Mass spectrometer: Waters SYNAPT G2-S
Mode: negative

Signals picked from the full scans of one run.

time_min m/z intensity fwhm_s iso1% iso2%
7.47 281.2478 2.3e2 7 - -
7.49 327.1894 6.4e2 9 - -
7.51 132.8664 1.2e3 14 - -
7.51 494.1433 1.2e3 3 - -
7.51 265.1471 1.2e3 20 - -
7.52 61.9873 9.6e2 4 - -
7.54 703.1682 1.1e3 8 - -
7.54 415.1205 9.5e2 14 - -
7.56 703.2921 1.1e3 6 - -
7.56 725.3485 1.0e3 6 - -
7.58 315.7946 1.2e3 7 - -
7.58 323.8119 9.9e2 6 - -
7.58 119.0488 9.5e2 10 - -
7.59 177.1272 1.2e3 10 - -
7.59 261.1848 1.2e3 9 - -
7.59 133.0648 1.0e3 7 - -
7.59 195.1015 9.9e2 10 - -
7.59 186.1032 7.7e2 7 - -
7.61 229.1950 1.1e3 7 - -
7.61 199.1119 1.1e3 7 - -
7.61 107.0491 7.6e2 8 - -
7.61 332.0453 7.4e2 10 - -
7.63 256.1810 1.2e3 8 - -
7.63 95.0489 8.0e2 7 - -
7.64 417.1361 1.1e3 9 - -
7.66 831.3246 1.2e3 13 - -
7.66 450.1966 9.3e2 14 - -
7.68 317.0701 1.1e3 16 - -
7.68 720.3469 1.1e3 15 - -
7.68 229.0833 9.2e2 8 - -
7.68 719.3454 8.2e2 15 - -
7.68 436.1415 7.6e2 5 - -
7.68 294.0642 6.2e2 12 - -
7.70 61.9871 9.7e2 14 - -
7.70 327.1902 8.8e2 7 - -
7.70 828.3263 8.4e2 17 - -
7.70 829.3279 8.1e2 9 - -
7.70 432.1382 7.1e2 9 - -
7.70 671.4620 5.2e2 6 - -
7.71 764.3574 1.1e3 13 - -
7.71 1083.6611 1.1e3 9 - -
7.71 495.1084 1.1e3 14 - -
7.71 263.1272 9.3e2 10 - -
7.71 706.3732 9.3e2 4 - -
7.71 1160.5095 9.2e2 12 - -
7.71 649.3803 9.0e2 16 - -
7.71 1169.5358 8.6e2 8 - -
7.71 855.3376 8.5e2 9 - -
7.71 379.1754 8.0e2 13 - -
7.71 1098.6199 7.3e2 9 - -
7.71 877.3095 7.1e2 15 - -
7.71 717.4254 6.7e2 12 - -
7.73 523.2897 1.1e3 20 - -
7.73 725.3814 9.9e2 8 - -
7.73 723.3838 8.9e2 8 - -
7.73 807.3393 8.6e2 11 - -
7.73 726.3443 8.5e2 12 - -
7.73 743.3508 8.4e2 6 - -
7.73 471.1800 8.0e2 8 - -
7.73 437.1469 7.7e2 19 - -
7.73 658.4444 6.8e2 19 - -
7.75 814.3165 1.1e3 13 - -
7.75 1177.5766 8.5e2 12 - -
7.75 1179.5798 8.3e2 11 - -
7.75 700.4172 8.3e2 7 - -
7.75 1184.4871 8.1e2 13 90 -
7.75 896.2701 7.9e2 12 - -
7.75 820.3541 6.0e2 14 - -
7.76 413.2548 1.2e3 6 - -
7.76 762.3620 1.1e3 12 - -
7.76 737.3379 8.4e2 6 - -
7.76 1161.6082 8.0e2 11 75 -
7.76 1199.5502 7.3e2 7 - -
7.76 822.3499 6.2e2 7 - -
7.79 795.3215 1.2e3 8 - -
7.79 625.3035 1.1e3 9 - -
7.79 731.4040 1.1e3 9 - -
7.79 501.1440 9.0e2 15 - -
7.79 795.3912 7.9e2 12 - -
7.79 712.4344 7.7e2 11 - -
7.79 791.3387 7.7e2 14 - -
7.79 1135.5731 7.4e2 10 - -
7.79 327.2165 7.1e2 8 - -
7.79 416.1293 6.3e2 11 - -
7.79 849.2607 6.1e2 5 - -
7.81 671.4175 1.2e3 6 - -
7.81 395.1707 1.1e3 12 - -
7.81 794.4285 1.1e3 6 - -
7.81 442.1907 1.1e3 15 - -
7.81 257.1906 1.0e3 4 - -
7.81 855.3867 9.8e2 9 - -
7.81 279.1266 9.7e2 30 - -
7.81 409.1519 9.6e2 21 - -
7.81 413.1386 8.0e2 16 - -
7.81 857.3121 6.6e2 7 - -
7.83 840.3185 1.1e3 14 - -
7.83 827.2796 1.0e3 15 - -
7.83 679.4252 9.6e2 19 - -
7.83 771.4116 9.1e2 12 - -
7.83 507.1096 8.3e2 19 - -
7.83 815.3210 7.9e2 13 - -
7.83 550.0592 5.6e2 7 - -
7.84 449.1104 1.2e3 6 - -
7.84 456.1402 1.1e3 19 - -
7.84 497.1087 1.1e3 18 - -
7.84 227.1275 9.7e2 6 - -
7.84 665.3961 9.7e2 12 - -
7.84 522.0648 8.8e2 13 - -
7.84 395.2259 8.7e2 13 - -
7.84 470.1368 7.9e2 16 - -
7.84 493.1072 6.8e2 11 - -
7.84 492.1671 5.2e2 11 - -
7.86 587.1205 1.1e3 5 - -
7.86 580.0952 9.3e2 11 - -
7.86 800.3639 9.2e2 8 - -
7.86 505.0633 9.2e2 16 - -
7.86 535.1029 8.1e2 8 - -
7.86 590.0511 7.4e2 12 - -
7.86 291.0897 6.8e2 8 - -
7.86 295.1206 4.6e2 10 - -
7.88 565.1309 9.5e2 16 - -
7.88 367.2194 9.5e2 9 - -
7.88 495.1476 8.0e2 13 - -
7.88 717.3142 6.7e2 12 - -
7.90 468.1425 1.2e3 20 - -
7.90 495.1676 9.5e2 12 - -
7.90 549.1633 9.2e2 13 - -
7.90 480.0783 8.7e2 12 - -
7.90 810.2865 8.3e2 8 - -
7.90 407.1470 7.6e2 13 - -
7.90 473.1217 6.6e2 7 - -
7.90 521.2723 6.4e2 5 - -
7.90 538.1098 6.3e2 13 - -
7.90 700.4107 5.7e2 11 - -
7.90 671.4561 5.6e2 6 - -
7.91 211.0351 1.2e3 5 - -
7.91 415.2313 1.1e3 8 - -
7.91 487.0810 7.1e2 11 - -
7.91 536.0939 7.0e2 11 - -
7.91 477.2212 6.1e2 13 - -
7.91 335.1866 6.0e2 9 - -
7.91 848.3375 5.3e2 6 - -
7.91 735.3979 5.2e2 7 - -
7.91 439.1230 5.0e2 10 - -
7.91 221.0824 4.5e2 8 - -
7.91 664.0526 4.2e2 10 - -
7.93 568.0685 1.1e3 12 - -
7.93 285.2055 8.5e2 7 - -
7.93 847.3415 5.0e2 8 - -
7.93 925.2773 4.4e2 7 - -
7.95 361.1655 1.1e3 17 - -
7.95 406.1424 1.0e3 19 - -
7.95 207.9303 9.8e2 14 - -
7.95 341.1928 9.1e2 12 - -
7.95 307.8550 8.0e2 14 - -
7.95 714.4136 5.1e2 10 - -
7.95 445.1088 4.2e2 6 - -
7.96 239.9020 1.0e3 11 - -
7.96 379.1556 9.9e2 15 - -
7.96 551.0670 9.3e2 17 - -
7.96 732.3924 7.8e2 10 - -
7.96 597.3069 6.5e2 5 - -
7.96 539.1060 5.6e2 8 - -
7.96 459.1430 5.2e2 5 - -
7.98 369.1689 1.2e3 8 - -
7.98 355.0290 5.8e2 4 - -
7.98 295.1537 4.6e2 9 - -
7.98 233.9298 4.0e2 7 - -
7.98 415.1726 3.7e2 6 - -
8.00 209.1538 1.0e3 9 - -
8.00 494.1227 5.6e2 7 - -
8.00 115.9194 4.9e2 7 - -
8.00 436.1428 4.8e2 8 - -
8.00 112.9845 4.1e2 8 - -
8.02 145.9296 1.1e3 15 - -
8.02 162.9817 8.9e2 11 - -
8.02 223.1328 8.5e2 14 - -
8.02 410.1785 8.5e2 21 - -
8.02 417.1908 7.1e2 7 - -
8.02 256.9548 6.2e2 9 - -
8.02 560.1317 5.8e2 9 - -
8.02 103.9190 3.7e2 4 - -
8.03 447.1115 8.0e2 5 - -
8.03 168.9884 7.2e2 22 - -
8.03 717.4227 6.0e2 9 - -
8.05 807.3383 1.0e3 4 - -
8.05 425.1082 7.8e2 7 - -
8.07 359.1501 1.1e3 8 - -
8.07 703.3849 9.3e2 5 - -
8.07 499.1609 8.3e2 8 - -
8.07 438.1322 8.0e2 12 - -
8.08 477.0991 1.2e3 12 - -
8.08 488.1514 1.0e3 7 - -
8.08 395.2500 9.8e2 18 - -
8.08 841.2804 9.5e2 11 - -
8.08 692.4395 8.8e2 7 - -
8.08 434.1624 8.4e2 12 - -
8.08 753.3823 8.4e2 10 - -
8.08 747.3571 8.1e2 9 - -
8.10 805.3068 1.0e3 9 - -
8.10 479.0961 9.7e2 10 - -
8.10 398.1197 9.3e2 8 - -
8.10 1121.4753 9.2e2 6 - -
8.10 1107.4791 8.8e2 6 - -
8.10 292.2029 8.8e2 24 - -
8.10 766.3547 6.7e2 11 - -
8.13 414.1346 1.2e3 10 - -
8.13 317.0711 1.0e3 7 - -
8.13 255.1752 9.9e2 6 - -
8.13 725.3879 8.9e2 10 - -
8.13 363.2197 6.4e2 22 - -
8.15 687.3589 1.2e3 8 - -
8.15 471.0718 1.2e3 11 - -
8.15 1125.5533 8.9e2 7 - -
8.15 367.2315 8.3e2 10 - -
8.15 459.1378 6.8e2 10 - -
8.15 785.3370 6.7e2 8 - -
8.15 1116.5242 6.5e2 6 - -
8.16 1125.4834 1.1e3 7 - -
8.16 444.1251 1.1e3 9 - -
8.16 788.3688 9.8e2 10 - -
8.16 424.1071 9.0e2 8 - -
8.16 452.1286 8.2e2 10 - -
8.16 735.3504 7.3e2 7 - -
8.18 714.3890 1.2e3 15 - -
8.18 769.3902 1.1e3 10 - -
8.18 1071.5704 1.0e3 9 - -
8.18 441.1263 9.8e2 28 - -
8.18 595.0591 9.7e2 6 - -
8.18 414.1166 8.0e2 10 - -
8.18 533.0594 7.9e2 13 - -
8.20 503.1199 1.1e3 12 - -
8.20 806.3386 9.8e2 8 - -
8.20 807.3451 9.4e2 7 - -
8.20 761.3338 9.2e2 6 - -
8.20 502.1255 6.8e2 11 - -
8.20 421.1835 5.2e2 15 - -
8.22 235.0973 1.2e3 6 - -
8.22 197.1542 1.1e3 7 - -
8.22 705.4498 1.0e3 4 - -
8.22 547.1233 9.5e2 14 - -
8.22 335.1889 9.0e2 5 - -
8.22 207.1381 8.8e2 13 - -
8.22 719.4403 8.7e2 6 - -
8.22 387.1956 7.6e2 7 - -
8.22 308.1618 6.7e2 14 - -
8.22 758.3664 6.2e2 7 - -
8.23 257.1763 1.2e3 5 - -
8.23 465.1743 1.1e3 8 - -
8.23 476.1533 1.0e3 6 - -
8.23 479.1609 8.4e2 4 - -
8.23 493.1477 7.5e2 11 - -
8.23 798.3718 7.4e2 8 - -
8.23 433.1658 7.4e2 5 - -
8.23 470.1158 7.3e2 11 - -
8.23 500.1268 6.9e2 6 - -
8.23 531.1543 5.6e2 18 - -
8.23 489.1524 5.2e2 9 - -
8.25 478.0840 9.9e2 7 - -
8.25 486.1089 9.7e2 6 - -
8.25 465.3057 7.4e2 11 - -
8.25 519.1305 7.2e2 7 - -
8.25 516.1146 4.0e2 4 - -
8.27 341.2106 7.0e2 10 - -
8.27 732.4092 6.0e2 6 - -
8.27 225.0519 5.9e2 4 - -
8.28 375.2183 1.2e3 5 - -
8.28 102.9480 7.8e2 28 - -
8.28 495.1688 6.4e2 12 - -
8.28 323.1861 5.6e2 9 - -
8.30 480.1331 9.9e2 6 - -
8.30 441.1173 7.5e2 7 - -
8.30 480.1814 5.6e2 5 - -
8.30 547.1300 5.4e2 10 - -
8.30 712.3867 3.5e2 5 - -
8.32 307.0268 1.1e3 4 - -
8.32 713.4665 1.1e3 5 - -
8.32 275.0904 1.0e3 6 - -
8.32 524.1731 9.8e2 4 - -
8.32 327.1635 8.5e2 12 - -
8.32 189.0921 5.7e2 4 - -
8.32 363.1811 5.6e2 11 - -
8.32 743.3575 5.3e2 10 - -
8.32 206.1309 5.0e2 7 - -
8.34 323.1694 1.2e3 22 - -
8.34 164.1157 1.1e3 4 - -
8.34 207.9308 9.6e2 19 - -
8.34 411.1777 9.5e2 21 - -
8.34 229.0845 9.4e2 5 - -
8.34 504.0576 8.4e2 6 - -
8.34 194.0822 7.0e2 9 - -
8.34 488.1140 5.9e2 21 - -
8.34 306.0192 5.9e2 4 - -
8.34 445.1321 5.5e2 6 - -
8.34 433.2237 5.1e2 12 - -
8.35 697.4050 1.2e3 13 - -
8.35 486.1145 1.1e3 17 - -
8.35 427.1800 8.0e2 19 - -
8.35 436.1481 5.9e2 11 - -
8.35 187.0607 5.7e2 5 - -
8.35 280.9825 5.1e2 12 - -
8.35 599.0762 4.2e2 24 - -
8.35 380.1595 4.2e2 20 - -
8.37 353.2337 9.6e2 12 - -
8.37 243.1973 8.7e2 14 - -
8.37 354.2048 7.9e2 17 - -
8.37 352.8534 7.8e2 25 - -
8.37 171.9465 7.5e2 39 - -
8.37 307.8561 7.0e2 29 - -
8.37 456.1443 5.8e2 43 - -
8.37 733.4185 5.3e2 24 - -
8.37 319.1902 5.0e2 9 - -
8.37 437.1807 4.4e2 5 - -
8.39 717.4256 8.5e2 27 - -
8.39 681.4070 5.7e2 9 - -
8.39 103.9193 5.7e2 26 - -
8.39 597.3086 4.9e2 12 - -
8.39 285.2074 4.5e2 5 - -
8.39 223.1704 4.4e2 10 - -
8.39 469.2183 3.6e2 9 - -
8.40 239.9028 1.1e3 19 - -
8.40 382.1779 1.1e3 14 - -
8.40 441.1883 1.0e3 22 - -
8.40 395.2634 9.6e2 19 - -
8.40 454.1474 8.9e2 26 - -
8.40 400.1500 7.2e2 12 - -
8.40 267.1559 6.5e2 10 - -
8.40 502.0977 5.9e2 21 - -
8.40 387.1932 4.9e2 7 - -
8.40 471.1665 3.5e2 8 - -
8.42 731.4048 9.7e2 45 - -
8.42 519.1330 9.3e2 17 - -
8.42 421.2169 9.1e2 7 - -
8.42 187.9413 7.1e2 24 - -
8.42 499.1469 6.7e2 12 - -
8.42 468.1880 6.7e2 22 - -
8.42 457.1006 6.3e2 32 - -
8.42 747.3993 5.2e2 29 - -
8.42 469.2825 5.1e2 8 - -
8.42 705.4538 4.8e2 11 - -
8.42 427.1853 4.0e2 9 - -
8.44 195.1384 1.1e3 8 - -
8.44 449.2552 9.7e2 6 - -
8.44 354.2224 6.3e2 6 - -
8.44 716.4134 5.2e2 30 - -
8.44 452.1169 4.2e2 6 - -
8.44 327.2177 3.8e2 14 - -
8.47 350.2095 1.1e3 11 - -
8.47 239.0671 9.8e2 6 - -
8.47 239.1294 6.9e2 8 - -
8.47 431.1737 5.6e2 13 - -
8.47 233.9300 5.4e2 28 - -
8.47 518.1254 3.6e2 11 - -
8.48 487.1939 1.0e3 27 - -
8.48 439.1257 9.9e2 29 - -
8.48 365.1997 6.9e2 22 - -
8.48 463.2313 6.5e2 11 - -
8.48 732.4068 6.3e2 7 - -
8.48 417.1911 5.4e2 11 - -
8.48 415.2269 5.1e2 6 - -
8.48 136.9829 3.8e2 28 - -
8.50 514.1456 1.2e3 6 - -
8.50 267.0915 1.1e3 10 - -
8.50 864.6190 9.6e2 13 - -
8.50 449.1735 7.1e2 12 - -
8.50 730.3951 6.6e2 18 - -
8.50 448.2415 6.3e2 4 - -
8.50 508.1797 6.0e2 4 - -
8.50 692.4326 5.9e2 11 - -
8.50 595.2962 4.7e2 14 - -
8.50 293.1415 3.5e2 5 - -
8.52 459.2087 1.2e3 8 - -
8.52 392.2449 8.5e2 8 - -
8.52 439.1309 8.5e2 10 - -
8.52 617.3739 6.1e2 15 - -
8.52 382.2357 5.7e2 7 - -
8.54 763.4117 1.0e3 7 62 -
8.54 459.2011 7.0e2 9 - -
8.54 162.9823 6.8e2 39 - -
8.54 417.1589 6.5e2 7 - -
8.54 411.0819 6.3e2 18 - -
8.54 423.2768 4.0e2 6 - -
8.55 333.1360 1.1e3 29 - -
8.55 429.1817 7.6e2 17 - -
8.55 572.3207 5.2e2 7 - -
8.55 379.1791 4.4e2 11 - -
8.55 309.1922 3.8e2 11 - -
8.55 741.4069 3.3e2 7 - -
8.55 403.2318 3.1e2 12 - -
8.55 480.1457 2.9e2 6 - -
8.57 395.2601 1.1e3 6 - -
8.57 365.0721 6.5e2 24 - -
8.57 450.1478 6.4e2 12 - -
8.57 341.0041 4.5e2 7 - -
8.57 465.2866 4.5e2 11 - -
8.57 389.1946 4.4e2 17 - -
8.57 407.2050 3.4e2 13 - -
8.59 353.2352 8.0e2 7 - -
8.59 295.1575 6.8e2 19 - -
8.59 700.4070 6.8e2 9 - -
